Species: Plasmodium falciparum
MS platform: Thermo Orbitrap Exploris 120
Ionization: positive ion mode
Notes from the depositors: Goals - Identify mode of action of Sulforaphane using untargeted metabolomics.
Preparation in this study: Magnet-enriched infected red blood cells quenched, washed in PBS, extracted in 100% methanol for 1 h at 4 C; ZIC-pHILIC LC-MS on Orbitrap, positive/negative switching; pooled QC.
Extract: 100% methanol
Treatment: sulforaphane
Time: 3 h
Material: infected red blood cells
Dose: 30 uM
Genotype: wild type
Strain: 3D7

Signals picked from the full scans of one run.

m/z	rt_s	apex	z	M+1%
212.095	36	1.1e7	-	-
212.095	87	1.2e7	-	-
212.095	110	1.2e7	-	-
212.095	133	1.3e7	-	-
792.575	140	5.4e7	1	44
766.559	140	5.1e7	1	45
790.559	140	3.6e7	1	44
764.544	140	2.8e7	1	42
788.544	140	2.6e7	1	47
814.559	140	1.7e7	1	48
577.519	140	1.7e7	1	40
603.535	140	1.3e7	1	44
816.575	140	8.1e6	1	45
575.504	140	7.2e6	1	40
601.520	140	7.1e6	1	40
749.534	140	6.1e6	1	41
775.549	140	5.1e6	1	44
599.504	140	4.2e6	1	40
625.519	140	3.0e6	1	40
786.528	140	1.1e7	1	49
762.529	140	9.3e6	1	40
840.575	140	3.8e6	1	50
747.518	140	3.2e6	1	43
812.544	142	1.6e7	1	48
810.528	142	6.8e6	1	53
836.544	142	5.8e6	1	52
654.332	143	9.6e6	1	33
84.510	143	4.2e6	-	-
838.560	143	3.5e6	1	49
658.541	144	4.8e6	1	47
632.525	144	3.9e6	1	44
634.541	145	5.9e6	1	40
660.557	145	5.2e6	1	47
636.557	145	4.3e6	1	44
832.585	146	3.7e6	-	-
391.285	147	1.6e7	1	28
731.542	147	3.9e6	-	-
739.511	147	3.2e6	-	-
782.569	149	1.1e8	1	47
808.585	149	7.5e7	1	50
